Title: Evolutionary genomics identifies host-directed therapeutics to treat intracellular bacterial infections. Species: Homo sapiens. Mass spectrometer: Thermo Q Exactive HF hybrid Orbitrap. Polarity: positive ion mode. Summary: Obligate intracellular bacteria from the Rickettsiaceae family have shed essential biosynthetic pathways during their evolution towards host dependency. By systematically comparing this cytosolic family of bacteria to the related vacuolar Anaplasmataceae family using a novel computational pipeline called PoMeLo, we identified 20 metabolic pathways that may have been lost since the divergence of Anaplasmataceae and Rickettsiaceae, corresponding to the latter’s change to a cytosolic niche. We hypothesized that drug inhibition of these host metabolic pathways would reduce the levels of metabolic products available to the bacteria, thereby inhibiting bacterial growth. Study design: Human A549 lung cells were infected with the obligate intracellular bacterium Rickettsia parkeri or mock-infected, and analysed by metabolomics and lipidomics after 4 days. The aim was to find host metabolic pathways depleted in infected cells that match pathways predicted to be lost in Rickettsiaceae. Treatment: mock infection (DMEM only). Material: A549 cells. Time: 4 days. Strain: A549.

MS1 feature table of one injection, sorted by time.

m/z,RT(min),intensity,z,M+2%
876.8391,11.66,6.1e6,1,-
850.8228,11.66,5.9e6,1,-
1022.9069,11.66,2.7e6,1,-
937.8195,11.67,9.9e6,-,-
1086.9417,11.67,2.7e6,1,-
953.7940,11.68,1.2e6,1,41
659.5974,11.68,1.0e6,1,-
826.7438,11.68,8.5e5,1,-
1001.9271,11.68,1.6e6,-,-
963.8350,11.69,1.1e7,-,-
987.9058,11.69,9.8e6,-,-
988.9233,11.69,4.9e6,1,-
239.7153,11.69,2.6e6,-,-
239.7231,11.69,2.3e6,2,-
233.2116,11.69,2.1e6,2,-
233.2190,11.69,2.0e6,2,-
239.9661,11.69,1.8e6,-,-
939.8209,11.69,1.6e6,-,-
233.4624,11.69,1.4e6,-,-
1019.9681,11.69,1.3e6,1,-
233.4699,11.69,1.3e6,-,-
990.9395,11.70,7.8e6,1,23
880.8325,11.70,5.5e6,1,21
911.8035,11.70,3.7e6,1,-
979.8090,11.70,1.6e6,1,-
239.9738,11.70,1.5e6,-,-
605.5505,11.70,9.9e5,1,-
246.2272,11.70,9.5e5,-,-
976.9264,11.71,6.8e6,1,27
902.8559,11.71,3.4e6,1,-
633.5814,11.71,1.1e6,-,-
938.8182,11.71,4.9e6,-,-
965.8359,11.71,2.3e6,-,-
246.4699,11.71,8.4e5,-,-
1054.9738,11.72,7.9e6,1,-
1069.9928,11.72,6.4e6,-,-
301.7959,11.72,2.6e6,-,-
1045.9844,11.72,2.0e6,-,-
246.2191,11.72,1.1e6,2,-
565.5673,11.73,1.2e6,-,-
964.8339,11.74,6.3e6,-,-
301.7880,11.74,2.1e6,-,-
1068.9891,11.74,9.0e6,-,-
966.8846,11.74,5.8e6,1,-
989.8507,11.74,5.6e6,1,24
537.5365,11.74,1.2e6,-,-
1070.9953,11.75,2.6e6,-,-
1095.0047,11.77,3.4e6,1,-
928.8708,11.78,2.3e6,-,-
1080.9888,11.79,3.2e6,1,-
1016.8651,11.79,1.4e6,1,-
1145.0197,11.79,8.3e5,1,-
1060.9266,11.80,9.5e6,1,-
929.8745,11.80,1.5e6,-,-
1015.8667,11.81,2.4e6,-,-
920.9007,11.82,1.2e6,-,-
1107.0045,11.83,1.3e6,1,-
951.8360,11.83,1.3e6,1,25
978.8507,11.83,1.1e6,1,-
934.9169,11.84,1.1e7,1,23
591.5711,11.84,1.1e7,1,10
565.5547,11.84,1.1e7,1,9
869.7934,11.84,7.1e6,1,21
960.9325,11.84,6.8e6,1,29
974.9485,11.84,6.7e6,1,26
920.8595,11.84,6.0e6,1,18
895.8088,11.84,5.2e6,1,24
922.9156,11.84,4.9e6,1,20
908.9008,11.84,4.3e6,1,25
563.5398,11.84,4.0e6,1,-
847.8112,11.84,4.0e6,1,18
843.7772,11.84,2.5e6,1,21
617.5868,11.84,2.3e6,1,-
873.8278,11.84,2.0e6,1,-
821.7949,11.84,1.8e6,1,15
990.8852,11.84,1.7e6,1,-
577.5194,11.84,1.6e6,1,-
1041.8816,11.84,1.3e6,-,-
1016.9011,11.84,1.1e6,1,-
537.5234,11.85,2.0e6,1,-
921.9060,11.85,1.0e6,-,-
1000.9648,11.85,2.8e6,-,-
986.9485,11.85,2.0e6,1,-
977.8510,11.85,1.5e6,-,-
1122.0232,11.85,1.2e6,-,-
369.3515,11.86,2.9e6,1,-
1042.8804,11.86,8.5e5,-,-
776.7273,11.87,1.7e6,1,-
1001.9719,11.88,2.0e6,-,-
921.8232,11.88,2.0e6,1,-
1121.0193,11.88,1.7e6,-,-
619.6024,11.88,1.1e6,1,-
235.2380,11.88,8.7e5,-,-
1045.9338,11.88,9.1e5,-,-
1076.9980,11.88,9.0e5,1,-
1018.9162,11.90,6.0e6,1,-
1026.9831,11.90,1.3e6,1,-
438.3790,11.90,1.1e6,-,-
1024.9250,11.91,5.1e6,1,-
1044.9321,11.91,1.1e6,-,-
